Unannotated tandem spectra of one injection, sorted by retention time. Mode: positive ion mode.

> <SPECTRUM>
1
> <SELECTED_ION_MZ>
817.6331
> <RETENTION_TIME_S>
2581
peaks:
> pic 226.9517 intensité 100
> pic 362.9283 intensité 39
> pic 158.9629 intensité 35
> pic 242.9262 intensité 28
> pic 430.9092 intensité 25
> pic 231.0551 intensité 23
> pic 184.0723 intensité 22
> pic 392.2793 intensité 22
> pic 449.2841 intensité 22
> pic 513.2206 intensité 22
> pic 164.9964 intensité 21
> pic 265.1400 intensité 21
> pic 393.2249 intensité 21
> pic 487.2033 intensité 21
> pic 227.0713 intensité 19
> pic 366.8926 intensité 19
> pic 474.2009 intensité 19
> pic 611.4149 intensité 19

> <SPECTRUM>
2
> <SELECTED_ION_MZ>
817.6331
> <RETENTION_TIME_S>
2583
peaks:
> pic 226.9520 intensité 100
> pic 430.9146 intensité 83
> pic 146.9796 intensité 52
> pic 184.0743 intensité 45
> pic 390.3014 intensité 39
> pic 498.9137 intensité 38
> pic 362.9267 intensité 35
> pic 746.5161 intensité 30
> pic 226.9875 intensité 29
> pic 725.5533 intensité 29
> pic 393.2842 intensité 28
> pic 794.6199 intensité 26
> pic 158.9620 intensité 24
> pic 184.1141 intensité 24
> pic 222.1759 intensité 24
> pic 471.3136 intensité 24
> pic 280.2007 intensité 21
> pic 366.2685 intensité 21

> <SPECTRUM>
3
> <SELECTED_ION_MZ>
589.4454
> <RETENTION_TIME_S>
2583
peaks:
> pic 226.9524 intensité 100
> pic 158.9645 intensité 85
> pic 308.2414 intensité 63
> pic 304.2196 intensité 61
> pic 199.0059 intensité 59
> pic 522.2650 intensité 56
> pic 157.0851 intensité 54
> pic 405.2933 intensité 54
> pic 473.3271 intensité 51
> pic 230.9344 intensité 49
> pic 264.2635 intensité 49
> pic 461.1313 intensité 49
> pic 543.2859 intensité 49
> pic 250.1716 intensité 46
> pic 416.2896 intensité 46
> pic 547.4738 intensité 46
> pic 584.4312 intensité 46
> pic 187.0339 intensité 41

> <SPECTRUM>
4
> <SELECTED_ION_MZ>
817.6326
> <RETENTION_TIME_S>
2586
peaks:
> pic 226.9514 intensité 100
> pic 362.9338 intensité 53
> pic 747.5053 intensité 48
> pic 184.0746 intensité 37
> pic 430.9083 intensité 35
> pic 177.1753 intensité 24
> pic 256.9944 intensité 24
> pic 388.1487 intensité 24
> pic 452.9885 intensité 24
> pic 453.3301 intensité 23
> pic 256.9594 intensité 22
> pic 164.0125 intensité 21
> pic 175.0435 intensité 21
> pic 242.9276 intensité 21
> pic 365.1324 intensité 21
> pic 761.5333 intensité 21
> pic 235.0924 intensité 20
> pic 500.3070 intensité 20

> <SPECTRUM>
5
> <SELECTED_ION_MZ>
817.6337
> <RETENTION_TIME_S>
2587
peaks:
> pic 226.9507 intensité 100
> pic 430.9091 intensité 54
> pic 453.3375 intensité 47
> pic 158.9614 intensité 41
> pic 362.9238 intensité 39
> pic 394.2990 intensité 39
> pic 747.5255 intensité 33
> pic 748.5201 intensité 31
> pic 454.3363 intensité 29
> pic 338.9654 intensité 27
> pic 359.2189 intensité 27
> pic 659.4644 intensité 27
> pic 136.8263 intensité 26
> pic 725.5602 intensité 26
> pic 310.9107 intensité 23
> pic 387.2485 intensité 23
> pic 184.0712 intensité 22
> pic 265.9507 intensité 22

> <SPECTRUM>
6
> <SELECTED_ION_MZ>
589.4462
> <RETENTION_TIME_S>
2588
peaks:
> pic 201.1210 intensité 100
> pic 181.0092 intensité 96
> pic 226.9588 intensité 96
> pic 145.9982 intensité 92
> pic 410.1838 intensité 92
> pic 156.1251 intensité 88
> pic 230.9198 intensité 88
> pic 521.4351 intensité 88
> pic 187.0352 intensité 80
> pic 455.3275 intensité 80
> pic 587.1704 intensité 80
> pic 119.0864 intensité 76
> pic 315.2131 intensité 76
> pic 519.3715 intensité 76
> pic 520.4323 intensité 76
> pic 566.2310 intensité 76
> pic 587.4285 intensité 76
> pic 587.4811 intensité 76

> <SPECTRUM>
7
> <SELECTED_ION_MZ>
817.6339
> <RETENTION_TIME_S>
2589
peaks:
> pic 226.9551 intensité 100
> pic 453.3402 intensité 62
> pic 430.9083 intensité 50
> pic 498.9017 intensité 29
> pic 362.9296 intensité 28
> pic 393.3403 intensité 22
> pic 184.0780 intensité 21
> pic 458.3232 intensité 20
> pic 379.1692 intensité 19
> pic 447.3070 intensité 19
> pic 682.4833 intensité 19
> pic 158.9649 intensité 18
> pic 237.1394 intensité 18
> pic 454.3436 intensité 18
> pic 301.0694 intensité 18
> pic 492.3304 intensité 18
> pic 759.5390 intensité 18
> pic 815.4814 intensité 18

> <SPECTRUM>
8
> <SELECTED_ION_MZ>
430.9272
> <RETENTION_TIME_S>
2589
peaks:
> pic 158.9646 intensité 100
> pic 167.0716 intensité 24
> pic 151.0742 intensité 21
> pic 226.9525 intensité 19
> pic 159.9680 intensité 10
> pic 429.3268 intensité 9
> pic 179.1037 intensité 7
> pic 179.1284 intensité 7
> pic 129.9885 intensité 6
> pic 166.1070 intensité 6
> pic 181.0868 intensité 6
> pic 221.1097 intensité 6
> pic 341.0146 intensité 6
> pic 161.0598 intensité 6
> pic 183.1796 intensité 6
> pic 291.1893 intensité 6
> pic 203.1023 intensité 6
> pic 393.2930 intensité 6

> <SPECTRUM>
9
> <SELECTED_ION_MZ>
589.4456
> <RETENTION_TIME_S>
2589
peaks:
> pic 226.9516 intensité 100
> pic 587.4244 intensité 84
> pic 246.1290 intensité 62
> pic 453.2384 intensité 62
> pic 587.5511 intensité 62
> pic 127.0383 intensité 59
> pic 200.9575 intensité 59
> pic 316.2340 intensité 59
> pic 385.2519 intensité 59
> pic 453.3527 intensité 59
> pic 158.9678 intensité 57
> pic 289.1404 intensité 57
> pic 124.1397 intensité 51
> pic 432.3474 intensité 51
> pic 587.5174 intensité 51

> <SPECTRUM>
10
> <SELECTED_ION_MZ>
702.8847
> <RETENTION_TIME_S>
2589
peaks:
> pic 184.0739 intensité 100
> pic 226.9518 intensité 82
> pic 362.9264 intensité 28
> pic 339.2910 intensité 22
> pic 158.9646 intensité 9
> pic 294.9394 intensité 8
> pic 430.9171 intensité 7
> pic 340.2909 intensité 5
> pic 125.0022 intensité 5
> pic 364.2630 intensité 5
> pic 185.0760 intensité 5
> pic 279.2655 intensité 5
> pic 498.8954 intensité 4
> pic 645.3619 intensité 3
> pic 363.9328 intensité 3
> pic 561.5225 intensité 3
> pic 295.9343 intensité 2
> pic 335.1403 intensité 2

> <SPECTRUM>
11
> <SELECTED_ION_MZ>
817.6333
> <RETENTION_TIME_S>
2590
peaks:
> pic 226.9521 intensité 100
> pic 362.9290 intensité 82
> pic 430.9149 intensité 79
> pic 746.5253 intensité 64
> pic 453.3347 intensité 60
> pic 747.5033 intensité 48
> pic 164.0037 intensité 39
> pic 188.0387 intensité 39
> pic 365.1288 intensité 37
> pic 455.3533 intensité 36
> pic 176.0710 intensité 34
> pic 674.4566 intensité 33
> pic 681.5591 intensité 31
> pic 339.0423 intensité 30
> pic 498.9119 intensité 30
> pic 540.4780 intensité 30
> pic 605.8986 intensité 30
> pic 807.4395 intensité 30

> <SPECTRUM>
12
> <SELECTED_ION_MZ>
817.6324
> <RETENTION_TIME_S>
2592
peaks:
> pic 453.3328 intensité 100
> pic 226.9489 intensité 65
> pic 498.9003 intensité 31
> pic 187.0393 intensité 27
> pic 431.9171 intensité 27
> pic 430.9181 intensité 24
> pic 747.5157 intensité 22
> pic 566.9138 intensité 19
> pic 362.9283 intensité 18
> pic 158.9661 intensité 17
> pic 395.8002 intensité 16
> pic 410.1673 intensité 16
> pic 387.3029 intensité 15
> pic 242.9235 intensité 15
> pic 363.9289 intensité 15
> pic 476.2126 intensité 15
> pic 146.9797 intensité 14
> pic 184.0731 intensité 14

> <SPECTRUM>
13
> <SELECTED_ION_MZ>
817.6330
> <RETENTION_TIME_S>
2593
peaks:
> pic 226.9533 intensité 100
> pic 453.3347 intensité 84
> pic 430.9162 intensité 41
> pic 187.0369 intensité 37
> pic 362.9254 intensité 34
> pic 746.5038 intensité 26
> pic 147.1265 intensité 20
> pic 265.9687 intensité 20
> pic 448.4226 intensité 19
> pic 431.9091 intensité 19
> pic 469.3341 intensité 19
> pic 474.9457 intensité 19
> pic 605.9260 intensité 19
> pic 231.2001 intensité 18
> pic 372.3352 intensité 18
> pic 454.3408 intensité 18
> pic 455.3318 intensité 18
> pic 158.9635 intensité 17

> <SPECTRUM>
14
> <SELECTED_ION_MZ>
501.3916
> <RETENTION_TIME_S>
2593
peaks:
> pic 158.9643 intensité 100
> pic 226.9518 intensité 73
> pic 227.9550 intensité 10
> pic 499.3716 intensité 8
> pic 167.0719 intensité 6
> pic 228.9519 intensité 6
> pic 137.0632 intensité 6
> pic 331.9476 intensité 6
> pic 263.2011 intensité 5
> pic 207.1005 intensité 5
> pic 128.9542 intensité 5
> pic 139.0393 intensité 5
> pic 151.0908 intensité 5
> pic 152.0821 intensité 5
> pic 194.1279 intensité 5
> pic 323.2397 intensité 5
> pic 414.7694 intensité 5
> pic 460.3329 intensité 5

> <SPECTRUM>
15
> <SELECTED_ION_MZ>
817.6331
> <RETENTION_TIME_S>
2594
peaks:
> pic 453.3334 intensité 100
> pic 362.9223 intensité 51
> pic 430.9116 intensité 42
> pic 226.9517 intensité 40
> pic 454.3433 intensité 32
> pic 187.0379 intensité 31
> pic 184.0709 intensité 26
> pic 385.2377 intensité 22
> pic 270.9755 intensité 21
> pic 472.2291 intensité 18
> pic 747.5251 intensité 18
> pic 164.0106 intensité 17
> pic 454.2834 intensité 17
> pic 158.9670 intensité 16
> pic 239.1176 intensité 16
> pic 175.0327 intensité 15
> pic 340.1663 intensité 14
> pic 480.0681 intensité 14

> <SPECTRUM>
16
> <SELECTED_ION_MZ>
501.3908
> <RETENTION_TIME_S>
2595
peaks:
> pic 226.9523 intensité 100
> pic 158.9640 intensité 96
> pic 167.0688 intensité 24
> pic 228.9538 intensité 13
> pic 227.9543 intensité 9
> pic 432.3599 intensité 8
> pic 139.0770 intensité 7
> pic 231.1278 intensité 7
> pic 273.1800 intensité 7
> pic 151.0812 intensité 7
> pic 164.0122 intensité 7
> pic 151.1520 intensité 6
> pic 155.0163 intensité 6
> pic 168.0675 intensité 6
> pic 189.0893 intensité 6
> pic 207.1016 intensité 6
> pic 458.3236 intensité 6
> pic 91.0528 intensité 6

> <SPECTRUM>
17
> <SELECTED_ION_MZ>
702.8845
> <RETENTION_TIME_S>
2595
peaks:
> pic 184.0742 intensité 100
> pic 226.9515 intensité 98
> pic 362.9251 intensité 40
> pic 339.2886 intensité 26
> pic 158.9637 intensité 12
> pic 185.0785 intensité 12
> pic 294.9401 intensité 12
> pic 340.2909 intensité 11
> pic 124.9982 intensité 10
> pic 430.9115 intensité 10
> pic 227.9551 intensité 9
> pic 561.5348 intensité 6
> pic 364.2571 intensité 6
> pic 279.2690 intensité 6
> pic 365.2606 intensité 5
> pic 633.1816 intensité 5
> pic 149.1301 intensité 4
> pic 339.9097 intensité 4

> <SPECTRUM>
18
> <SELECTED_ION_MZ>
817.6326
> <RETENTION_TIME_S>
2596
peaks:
> pic 453.3367 intensité 100
> pic 187.0372 intensité 81
> pic 184.0768 intensité 62
> pic 430.9088 intensité 58
> pic 226.9515 intensité 56
> pic 385.2360 intensité 45
> pic 746.5021 intensité 31
> pic 498.8924 intensité 29
> pic 158.9650 intensité 27
> pic 362.9289 intensité 23
> pic 454.2954 intensité 21
> pic 759.5314 intensité 21
> pic 603.3564 intensité 20
> pic 245.1195 intensité 19
> pic 265.9571 intensité 19
> pic 389.2424 intensité 19
> pic 260.1723 intensité 19
> pic 364.9312 intensité 19

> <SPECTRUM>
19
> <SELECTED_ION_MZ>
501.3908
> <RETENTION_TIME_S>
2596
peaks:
> pic 158.9644 intensité 100
> pic 226.9526 intensité 67
> pic 90.9756 intensité 12
> pic 167.0702 intensité 10
> pic 195.0021 intensité 9
> pic 177.0881 intensité 6
> pic 337.2801 intensité 6
> pic 231.1434 intensité 6
> pic 237.1087 intensité 6
> pic 150.0131 intensité 6
> pic 159.9666 intensité 6
> pic 227.9558 intensité 6
> pic 229.9661 intensité 5
> pic 413.3346 intensité 5
> pic 119.0864 intensité 5
> pic 193.0827 intensité 5
> pic 207.1055 intensité 5
> pic 339.2803 intensité 5

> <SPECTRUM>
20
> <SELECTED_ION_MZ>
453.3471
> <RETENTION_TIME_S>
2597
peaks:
> pic 187.0370 intensité 100
> pic 188.0408 intensité 10
> pic 205.0492 intensité 5
> pic 189.0377 intensité 4

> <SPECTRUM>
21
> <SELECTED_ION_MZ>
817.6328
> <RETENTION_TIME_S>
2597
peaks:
> pic 453.3344 intensité 100
> pic 454.3439 intensité 50
> pic 226.9520 intensité 49
> pic 362.9262 intensité 33
> pic 184.0773 intensité 30
> pic 385.2365 intensité 30
> pic 430.9195 intensité 26
> pic 746.5095 intensité 23
> pic 748.5201 intensité 20
> pic 273.2595 intensité 19
> pic 390.3415 intensité 18
> pic 265.9669 intensité 16
> pic 386.2476 intensité 16
> pic 431.3105 intensité 16
> pic 476.2089 intensité 16
> pic 137.0496 intensité 16
> pic 156.1425 intensité 16
> pic 167.9828 intensité 16

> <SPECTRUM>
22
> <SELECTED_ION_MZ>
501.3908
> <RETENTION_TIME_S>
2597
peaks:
> pic 158.9641 intensité 100
> pic 226.9521 intensité 54
> pic 167.0700 intensité 14
> pic 208.1110 intensité 10
> pic 499.3536 intensité 9
> pic 362.9173 intensité 7
> pic 298.9241 intensité 7
> pic 90.9753 intensité 6
> pic 135.1200 intensité 6
> pic 165.0923 intensité 6
> pic 181.0922 intensité 6
> pic 194.0842 intensité 6
> pic 232.9332 intensité 6
> pic 146.0005 intensité 5
> pic 195.1048 intensité 5
> pic 413.3427 intensité 5
> pic 437.3907 intensité 5
> pic 178.0657 intensité 5

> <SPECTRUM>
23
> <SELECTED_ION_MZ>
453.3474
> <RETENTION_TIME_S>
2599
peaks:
> pic 187.0370 intensité 100
> pic 188.0400 intensité 19
> pic 205.0478 intensité 5
> pic 228.0647 intensité 2
> pic 385.2400 intensité 2
> pic 393.2968 intensité 2

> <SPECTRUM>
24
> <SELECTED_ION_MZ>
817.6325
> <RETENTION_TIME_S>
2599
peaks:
> pic 453.3332 intensité 100
> pic 226.9549 intensité 35
> pic 430.9105 intensité 34
> pic 454.3363 intensité 15
> pic 385.2346 intensité 14
> pic 455.3360 intensité 14
> pic 746.4996 intensité 11
> pic 742.5756 intensité 11
> pic 386.2372 intensité 10
> pic 385.2741 intensité 10
> pic 815.6400 intensité 10
> pic 445.2446 intensité 10
> pic 176.0339 intensité 9
> pic 184.0685 intensité 9
> pic 187.0448 intensité 9
> pic 188.0386 intensité 9
> pic 226.8651 intensité 9
> pic 624.8359 intensité 9

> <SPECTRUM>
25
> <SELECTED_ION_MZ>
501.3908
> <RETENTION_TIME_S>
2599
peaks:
> pic 158.9632 intensité 100
> pic 226.9510 intensité 92
> pic 431.3661 intensité 26
> pic 90.9780 intensité 16
> pic 167.0696 intensité 15
> pic 175.0146 intensité 8
> pic 499.2433 intensité 8
> pic 282.2816 intensité 8
> pic 192.1226 intensité 7
> pic 499.1648 intensité 7
> pic 135.0807 intensité 7
> pic 138.1737 intensité 7
> pic 193.0860 intensité 7
> pic 376.3212 intensité 7
> pic 135.0460 intensité 7
> pic 227.9693 intensité 7
> pic 301.2153 intensité 7
> pic 104.9919 intensité 6

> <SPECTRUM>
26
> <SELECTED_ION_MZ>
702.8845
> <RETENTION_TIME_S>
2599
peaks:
> pic 226.9511 intensité 100
> pic 184.0732 intensité 92
> pic 362.9284 intensité 25
> pic 339.2891 intensité 23
> pic 185.0764 intensité 15
> pic 294.9384 intensité 15
> pic 340.2927 intensité 9
> pic 158.9650 intensité 8
> pic 430.9135 intensité 7
> pic 364.2639 intensité 7
> pic 186.0733 intensité 6
> pic 337.1058 intensité 6
> pic 228.9571 intensité 6
> pic 125.0006 intensité 5
> pic 247.2411 intensité 4
> pic 561.5142 intensité 4
> pic 646.3777 intensité 4
> pic 227.9541 intensité 4

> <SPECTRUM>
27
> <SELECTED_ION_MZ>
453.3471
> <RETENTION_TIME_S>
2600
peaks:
> pic 187.0378 intensité 100
> pic 188.0394 intensité 14
> pic 385.2337 intensité 4
> pic 205.0510 intensité 3

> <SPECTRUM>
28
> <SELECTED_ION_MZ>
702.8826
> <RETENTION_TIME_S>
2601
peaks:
> pic 184.0729 intensité 100
> pic 430.9133 intensité 100
> pic 226.9531 intensité 80
> pic 362.9275 intensité 69
> pic 339.2910 intensité 59
> pic 340.2947 intensité 20
> pic 364.2618 intensité 18
> pic 294.9395 intensité 17
> pic 498.8979 intensité 15
> pic 158.9630 intensité 14
> pic 431.9155 intensité 12
> pic 566.8899 intensité 11
> pic 462.3006 intensité 10
> pic 645.3748 intensité 10
> pic 185.0771 intensité 10
> pic 646.3752 intensité 10
> pic 463.3050 intensité 9
> pic 561.5319 intensité 9

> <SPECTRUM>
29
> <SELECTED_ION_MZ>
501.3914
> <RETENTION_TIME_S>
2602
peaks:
> pic 158.9640 intensité 100
> pic 226.9526 intensité 98
> pic 431.3552 intensité 17
> pic 160.9673 intensité 11
> pic 167.0696 intensité 10
> pic 158.8547 intensité 6
> pic 191.1018 intensité 6
> pic 207.1073 intensité 5
> pic 370.3062 intensité 5
> pic 217.0999 intensité 5
> pic 327.1848 intensité 5
> pic 437.2477 intensité 5
> pic 499.3493 intensité 5
> pic 90.9753 intensité 5
> pic 140.1015 intensité 5
> pic 165.0914 intensité 5
> pic 203.0996 intensité 5
> pic 231.0196 intensité 5

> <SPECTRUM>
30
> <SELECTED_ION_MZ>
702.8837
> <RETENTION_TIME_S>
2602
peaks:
> pic 226.9518 intensité 100
> pic 184.0742 intensité 99
> pic 362.9268 intensité 30
> pic 339.2913 intensité 18
> pic 294.9397 intensité 15
> pic 430.9163 intensité 13
> pic 364.2585 intensité 11
> pic 340.2951 intensité 9
> pic 185.0756 intensité 9
> pic 158.9645 intensité 9
> pic 337.1004 intensité 7
> pic 227.9555 intensité 6
> pic 311.2606 intensité 5
> pic 279.2683 intensité 5
> pic 498.9193 intensité 4
> pic 700.4235 intensité 4
> pic 247.2417 intensité 3
> pic 338.1023 intensité 3

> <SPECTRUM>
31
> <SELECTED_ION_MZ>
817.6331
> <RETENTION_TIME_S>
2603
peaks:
> pic 453.3329 intensité 100
> pic 226.9532 intensité 24
> pic 385.2313 intensité 23
> pic 454.3400 intensité 23
> pic 187.0366 intensité 15
> pic 430.9140 intensité 15
> pic 814.4931 intensité 15
> pic 386.2485 intensité 14
> pic 455.3080 intensité 14
> pic 423.4722 intensité 12
> pic 304.9972 intensité 12
> pic 634.8763 intensité 12
> pic 197.0868 intensité 11
> pic 457.3911 intensité 11
> pic 226.9908 intensité 10
> pic 347.1878 intensité 10
> pic 386.1613 intensité 10
> pic 461.4052 intensité 10

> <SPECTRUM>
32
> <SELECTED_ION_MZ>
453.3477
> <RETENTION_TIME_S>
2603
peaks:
> pic 187.0375 intensité 100
> pic 188.0387 intensité 11
> pic 205.0467 intensité 4
> pic 189.0373 intensité 3
> pic 385.2400 intensité 3

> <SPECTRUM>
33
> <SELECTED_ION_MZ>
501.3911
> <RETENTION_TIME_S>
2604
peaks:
> pic 158.9647 intensité 100
> pic 226.9516 intensité 63
> pic 167.0725 intensité 16
> pic 499.3897 intensité 14
> pic 301.2155 intensité 12
> pic 227.9579 intensité 8
> pic 175.0119 intensité 6
> pic 189.0904 intensité 6
> pic 213.1427 intensité 6
> pic 431.3555 intensité 6
> pic 499.1779 intensité 6
> pic 151.0838 intensité 5
> pic 171.0084 intensité 5
> pic 195.1046 intensité 5
> pic 207.1024 intensité 5
> pic 295.0147 intensité 5
> pic 311.1842 intensité 5
> pic 463.3461 intensité 5

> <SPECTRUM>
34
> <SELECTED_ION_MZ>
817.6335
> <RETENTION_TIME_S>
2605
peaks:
> pic 453.3334 intensité 100
> pic 454.3353 intensité 46
> pic 457.2846 intensité 22
> pic 184.0722 intensité 18
> pic 362.9290 intensité 18
> pic 385.2335 intensité 15
> pic 187.0326 intensité 14
> pic 430.9169 intensité 12
> pic 454.3855 intensité 12
> pic 158.9629 intensité 11
> pic 226.9519 intensité 10
> pic 455.3167 intensité 9
> pic 221.0780 intensité 8
> pic 386.2452 intensité 8
> pic 438.1994 intensité 8
> pic 796.5214 intensité 8
> pic 164.0149 intensité 7
> pic 210.2384 intensité 7

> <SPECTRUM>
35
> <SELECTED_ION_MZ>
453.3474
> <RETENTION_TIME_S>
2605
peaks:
> pic 187.0370 intensité 100
> pic 188.0399 intensité 16
> pic 205.0464 intensité 6
> pic 287.1238 intensité 5
> pic 385.2378 intensité 4
> pic 386.2539 intensité 3
> pic 206.0479 intensité 3
> pic 61.0245 intensité 2
> pic 387.2440 intensité 2

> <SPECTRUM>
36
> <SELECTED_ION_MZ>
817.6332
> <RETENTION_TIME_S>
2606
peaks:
> pic 453.3327 intensité 100
> pic 454.3333 intensité 47
> pic 385.2361 intensité 29
> pic 187.0359 intensité 28
> pic 226.9528 intensité 24
> pic 455.3452 intensité 15
> pic 362.9284 intensité 14
> pic 746.5075 intensité 11
> pic 430.9075 intensité 9
> pic 566.8857 intensité 8
> pic 542.2074 intensité 8
> pic 158.9647 intensité 7
> pic 277.1708 intensité 7
> pic 431.3389 intensité 7
> pic 489.2292 intensité 7
> pic 122.1079 intensité 7
> pic 146.9267 intensité 7
> pic 296.9472 intensité 7

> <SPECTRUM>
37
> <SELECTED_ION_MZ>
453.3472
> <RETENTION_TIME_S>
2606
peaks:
> pic 187.0369 intensité 100
> pic 188.0392 intensité 11
> pic 385.2338 intensité 6
> pic 205.0481 intensité 5
> pic 386.2339 intensité 4
> pic 287.1233 intensité 3
> pic 189.0441 intensité 3
> pic 102.0166 intensité 2
> pic 415.1591 intensité 2

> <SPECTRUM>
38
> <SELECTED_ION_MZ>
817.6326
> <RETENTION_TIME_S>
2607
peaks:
> pic 453.3340 intensité 100
> pic 385.2336 intensité 22
> pic 430.9159 intensité 21
> pic 226.9536 intensité 20
> pic 454.3403 intensité 19
> pic 386.2423 intensité 17
> pic 184.0730 intensité 15
> pic 187.0351 intensité 15
> pic 270.9778 intensité 14
> pic 164.0126 intensité 11
> pic 362.9258 intensité 11
> pic 188.0404 intensité 10
> pic 457.3160 intensité 9
> pic 197.0786 intensité 8
> pic 479.2027 intensité 8
> pic 245.1568 intensité 8
> pic 306.8857 intensité 8
> pic 458.3359 intensité 8

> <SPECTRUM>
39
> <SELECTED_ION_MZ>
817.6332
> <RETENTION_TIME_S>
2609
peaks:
> pic 453.3346 intensité 100
> pic 454.3389 intensité 25
> pic 385.2332 intensité 24
> pic 226.9535 intensité 20
> pic 187.0361 intensité 16
> pic 430.9125 intensité 13
> pic 746.5080 intensité 12
> pic 362.9192 intensité 10
> pic 386.2402 intensité 10
> pic 242.9314 intensité 10
> pic 270.9770 intensité 10
> pic 457.3136 intensité 9
> pic 455.3425 intensité 9
> pic 734.5204 intensité 8
> pic 508.3976 intensité 8
> pic 158.9683 intensité 7
> pic 481.2288 intensité 7
> pic 401.9552 intensité 7

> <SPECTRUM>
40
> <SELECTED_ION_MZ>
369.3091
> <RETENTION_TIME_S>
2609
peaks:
> pic 202.1628 intensité 100
> pic 285.0141 intensité 96
> pic 161.1330 intensité 92
> pic 137.1311 intensité 84
> pic 241.2751 intensité 84
> pic 106.0928 intensité 76
> pic 301.2075 intensité 60

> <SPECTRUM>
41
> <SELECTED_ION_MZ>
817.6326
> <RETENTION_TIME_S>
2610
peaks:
> pic 453.3344 intensité 100
> pic 385.2375 intensité 90
> pic 226.9537 intensité 58
> pic 187.0359 intensité 52
> pic 454.3391 intensité 47
> pic 455.3414 intensité 27
> pic 164.0096 intensité 26
> pic 294.9332 intensité 25
> pic 158.9642 intensité 23
> pic 498.9013 intensité 22
> pic 184.0749 intensité 21
> pic 746.5034 intensité 21
> pic 362.9363 intensité 20
> pic 225.0871 intensité 18
> pic 205.0450 intensité 17
> pic 188.0388 intensité 17
> pic 204.0402 intensité 16
> pic 431.9261 intensité 16

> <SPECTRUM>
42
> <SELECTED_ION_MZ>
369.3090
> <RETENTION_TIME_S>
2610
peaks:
> pic 150.1349 intensité 100
> pic 238.2552 intensité 68
> pic 295.2372 intensité 68
> pic 99.0467 intensité 65
> pic 257.2147 intensité 65
> pic 302.2125 intensité 65
> pic 309.3357 intensité 65
> pic 186.1461 intensité 62
> pic 143.1080 intensité 56
> pic 145.1036 intensité 56
> pic 283.2748 intensité 56
> pic 285.0122 intensité 56
> pic 324.3233 intensité 44

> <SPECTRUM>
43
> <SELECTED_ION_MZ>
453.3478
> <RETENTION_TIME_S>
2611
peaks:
> pic 187.0379 intensité 100
> pic 385.2348 intensité 13
> pic 205.0480 intensité 10
> pic 188.0403 intensité 9
> pic 386.2458 intensité 4
> pic 189.0133 intensité 4
> pic 189.0476 intensité 4
> pic 116.8881 intensité 3
> pic 186.8221 intensité 3
> pic 277.1679 intensité 3
> pic 175.0095 intensité 2
> pic 287.1252 intensité 2
> pic 387.1861 intensité 2

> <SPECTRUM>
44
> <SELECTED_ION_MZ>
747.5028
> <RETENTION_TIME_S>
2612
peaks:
> pic 385.2359 intensité 100
> pic 184.0739 intensité 33
> pic 386.2393 intensité 30
> pic 387.2432 intensité 4
> pic 164.0092 intensité 4
> pic 226.9542 intensité 3
> pic 361.2719 intensité 3
> pic 287.1269 intensité 2

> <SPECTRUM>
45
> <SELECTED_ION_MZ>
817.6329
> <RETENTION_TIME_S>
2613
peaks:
> pic 453.3344 intensité 100
> pic 385.2336 intensité 84
> pic 454.3341 intensité 54
> pic 430.9194 intensité 41
> pic 362.9214 intensité 37
> pic 455.3072 intensité 34
> pic 184.0722 intensité 28
> pic 455.3333 intensité 27
> pic 386.2380 intensité 23
> pic 226.9510 intensité 21
> pic 187.0367 intensité 20
> pic 457.2957 intensité 20
> pic 158.9621 intensité 19
> pic 478.3885 intensité 12
> pic 242.9327 intensité 12
> pic 437.1678 intensité 12
> pic 370.3130 intensité 11
> pic 375.2108 intensité 11

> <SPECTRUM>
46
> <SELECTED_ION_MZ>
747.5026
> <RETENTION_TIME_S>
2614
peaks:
> pic 385.2350 intensité 100
> pic 386.2380 intensité 25
> pic 184.0736 intensité 17
> pic 387.2415 intensité 8
> pic 164.0077 intensité 4
> pic 226.9508 intensité 3

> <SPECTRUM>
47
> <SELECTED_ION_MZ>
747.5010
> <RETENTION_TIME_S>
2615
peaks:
> pic 385.2354 intensité 100
> pic 386.2384 intensité 22
> pic 184.0740 intensité 15
> pic 164.0089 intensité 4
> pic 387.2414 intensité 3
> pic 226.9514 intensité 3

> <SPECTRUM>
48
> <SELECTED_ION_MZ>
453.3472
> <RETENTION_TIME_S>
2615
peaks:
> pic 187.0375 intensité 100
> pic 385.2334 intensité 22
> pic 188.0396 intensité 19
> pic 386.2373 intensité 9
> pic 205.0509 intensité 8
> pic 206.0481 intensité 7
> pic 287.1245 intensité 6
> pic 190.0491 intensité 4
> pic 451.1877 intensité 3
> pic 194.1451 intensité 3
> pic 247.1061 intensité 3
> pic 50.9816 intensité 3
> pic 94.0673 intensité 3
> pic 158.9924 intensité 3
> pic 181.1188 intensité 3
> pic 189.0152 intensité 3
> pic 385.4352 intensité 3
> pic 186.7975 intensité 3

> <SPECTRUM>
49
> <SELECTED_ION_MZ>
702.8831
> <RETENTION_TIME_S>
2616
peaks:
> pic 226.9521 intensité 100
> pic 184.0734 intensité 85
> pic 362.9261 intensité 22
> pic 158.9634 intensité 16
> pic 339.2890 intensité 14
> pic 227.9520 intensité 8
> pic 337.1072 intensité 7
> pic 340.2919 intensité 6
> pic 294.9404 intensité 5
> pic 430.9181 intensité 5
> pic 185.0780 intensité 4
> pic 341.2917 intensité 4
> pic 279.2694 intensité 4
> pic 363.9213 intensité 3
> pic 313.2734 intensité 3
> pic 364.2726 intensité 3
> pic 311.2608 intensité 3
> pic 97.1033 intensité 2

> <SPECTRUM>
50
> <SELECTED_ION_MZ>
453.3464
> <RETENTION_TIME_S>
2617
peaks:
> pic 187.0367 intensité 100
> pic 385.2365 intensité 33
> pic 287.1265 intensité 8
> pic 435.2290 intensité 7
> pic 386.2432 intensité 6
> pic 188.0406 intensité 6
> pic 270.9635 intensité 5
> pic 171.0046 intensité 4
> pic 309.1989 intensité 4
> pic 410.7554 intensité 4
> pic 207.0569 intensité 4
> pic 263.1726 intensité 4
> pic 361.0370 intensité 4
> pic 413.2695 intensité 4
> pic 408.2932 intensité 4
> pic 451.2171 intensité 4
> pic 205.0434 intensité 4
> pic 280.2409 intensité 4

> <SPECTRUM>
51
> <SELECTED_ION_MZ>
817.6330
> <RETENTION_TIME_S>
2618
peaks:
> pic 453.3326 intensité 100
> pic 226.9505 intensité 78
> pic 385.2343 intensité 67
> pic 454.3430 intensité 24
> pic 386.2401 intensité 23
> pic 158.9652 intensité 23
> pic 184.0744 intensité 20
> pic 362.9308 intensité 20
> pic 456.3180 intensité 20
> pic 498.9033 intensité 19
> pic 187.0370 intensité 16
> pic 746.5071 intensité 16
> pic 185.9872 intensité 14
> pic 273.6997 intensité 13
> pic 449.7316 intensité 13
> pic 456.3669 intensité 13
> pic 590.2087 intensité 12
> pic 813.6987 intensité 12

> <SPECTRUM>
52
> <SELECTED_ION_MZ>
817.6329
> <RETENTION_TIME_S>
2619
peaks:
> pic 385.2335 intensité 100
> pic 454.3380 intensité 62
> pic 453.3345 intensité 50
> pic 226.9483 intensité 47
> pic 187.0381 intensité 34
> pic 455.3092 intensité 28
> pic 362.9270 intensité 24
> pic 455.2775 intensité 19
> pic 456.3142 intensité 19
> pic 457.3097 intensité 19
> pic 158.9643 intensité 19
> pic 746.4966 intensité 18
> pic 457.3784 intensité 17
> pic 815.5239 intensité 17
> pic 430.9170 intensité 15
> pic 385.8228 intensité 14
> pic 386.2351 intensité 14
> pic 747.5027 intensité 14

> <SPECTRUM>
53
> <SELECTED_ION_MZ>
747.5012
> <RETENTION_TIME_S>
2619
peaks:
> pic 385.2357 intensité 100
> pic 386.2386 intensité 31
> pic 184.0731 intensité 12
> pic 387.2407 intensité 5

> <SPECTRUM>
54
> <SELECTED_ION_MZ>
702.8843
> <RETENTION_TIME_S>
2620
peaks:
> pic 184.0737 intensité 100
> pic 226.9515 intensité 85
> pic 362.9271 intensité 25
> pic 339.2905 intensité 17
> pic 158.9654 intensité 15
> pic 340.2935 intensité 13
> pic 294.9358 intensité 12
> pic 337.1010 intensité 12
> pic 185.0779 intensité 11
> pic 430.9124 intensité 10
> pic 363.9286 intensité 6
> pic 364.2619 intensité 6
> pic 227.9563 intensité 5
> pic 121.0972 intensité 5
> pic 279.2596 intensité 4
> pic 311.2552 intensité 4
> pic 498.9022 intensité 4
> pic 313.2691 intensité 4

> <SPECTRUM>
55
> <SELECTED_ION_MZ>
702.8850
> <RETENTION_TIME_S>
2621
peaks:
> pic 226.9517 intensité 100
> pic 184.0738 intensité 82
> pic 362.9278 intensité 30
> pic 339.2890 intensité 15
> pic 158.9656 intensité 12
> pic 430.9149 intensité 12
> pic 185.0774 intensité 12
> pic 337.1098 intensité 9
> pic 364.2609 intensité 7
> pic 294.9412 intensité 6
> pic 338.0992 intensité 4
> pic 121.0995 intensité 4
> pic 311.2560 intensité 4
> pic 561.5307 intensité 4
> pic 340.2931 intensité 4
> pic 135.1163 intensité 4
> pic 279.2647 intensité 3
> pic 341.3010 intensité 3

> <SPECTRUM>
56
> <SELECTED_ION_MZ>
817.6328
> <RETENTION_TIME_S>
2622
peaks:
> pic 385.2374 intensité 100
> pic 453.3344 intensité 91
> pic 226.9512 intensité 84
> pic 454.3356 intensité 67
> pic 362.9225 intensité 52
> pic 386.2395 intensité 35
> pic 437.1946 intensité 29
> pic 242.9259 intensité 27
> pic 430.9078 intensité 24
> pic 747.5269 intensité 23
> pic 455.3130 intensité 22
> pic 330.7072 intensité 21
> pic 187.0422 intensité 21
> pic 188.0495 intensité 19
> pic 301.1831 intensité 19
> pic 483.1973 intensité 18
> pic 158.9650 intensité 17
> pic 438.1814 intensité 17

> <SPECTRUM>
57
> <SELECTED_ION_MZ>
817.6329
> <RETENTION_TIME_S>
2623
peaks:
> pic 385.2333 intensité 100
> pic 453.3369 intensité 48
> pic 226.9499 intensité 35
> pic 455.3193 intensité 27
> pic 386.2424 intensité 26
> pic 437.1801 intensité 18
> pic 362.9214 intensité 17
> pic 454.3295 intensité 17
> pic 205.7796 intensité 13
> pic 406.9480 intensité 13
> pic 430.9111 intensité 12
> pic 457.2925 intensité 12
> pic 97.1004 intensité 11
> pic 356.0674 intensité 10
> pic 498.8870 intensité 10
> pic 350.8161 intensité 10
> pic 725.5373 intensité 10
> pic 795.6570 intensité 10

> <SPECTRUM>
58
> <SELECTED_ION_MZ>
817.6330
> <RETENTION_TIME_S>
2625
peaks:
> pic 385.2335 intensité 100
> pic 226.9522 intensité 59
> pic 187.0348 intensité 52
> pic 386.2377 intensité 50
> pic 454.3371 intensité 35
> pic 437.1818 intensité 31
> pic 184.0737 intensité 26
> pic 498.9001 intensité 23
> pic 430.9090 intensité 20
> pic 573.1671 intensité 19
> pic 453.3367 intensité 18
> pic 92.0515 intensité 16
> pic 205.0416 intensité 15
> pic 301.2110 intensité 15
> pic 815.6725 intensité 15
> pic 158.9620 intensité 14
> pic 283.1435 intensité 14
> pic 470.1144 intensité 14

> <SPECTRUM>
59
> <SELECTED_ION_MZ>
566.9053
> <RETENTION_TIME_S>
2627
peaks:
> pic 226.9506 intensité 100
> pic 158.9643 intensité 33
> pic 227.9595 intensité 12
> pic 301.2101 intensité 6
> pic 565.2794 intensité 6
> pic 271.1106 intensité 4
> pic 97.8648 intensité 4
> pic 177.1062 intensité 4
> pic 254.2446 intensité 4
> pic 323.1651 intensité 4
> pic 202.0776 intensité 4
> pic 226.1019 intensité 4
> pic 430.9192 intensité 4
> pic 550.1707 intensité 4
> pic 197.0839 intensité 4
> pic 294.9422 intensité 4
> pic 340.1994 intensité 4
> pic 362.9159 intensité 4

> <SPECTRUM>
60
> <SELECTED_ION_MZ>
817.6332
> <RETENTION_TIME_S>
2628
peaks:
> pic 385.2342 intensité 100
> pic 386.2385 intensité 30
> pic 387.2381 intensité 14
> pic 453.3307 intensité 13
> pic 226.9500 intensité 11
> pic 746.5098 intensité 11
> pic 454.3443 intensité 10
> pic 184.0748 intensité 10
> pic 647.4041 intensité 10
> pic 301.2095 intensité 9
> pic 187.0465 intensité 9
> pic 438.1882 intensité 8
> pic 295.0933 intensité 7
> pic 723.5153 intensité 7
> pic 747.5569 intensité 7
> pic 146.9885 intensité 7
> pic 158.9722 intensité 7
> pic 370.2061 intensité 7

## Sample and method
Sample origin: Homo sapiens
Instrument: maXis
Study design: Sputum samples from people with cystic fibrosis are compared with samples from non-CF (healthy) individuals by LC-MS/MS on a maXis instrument. The design supports a comparison of disease groups.
Material: sputum
Clinical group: cystic fibrosis
Method: maXis instrument, HPLC
Dataset: CF sputum HPLC CF v non-CF maxis
Repository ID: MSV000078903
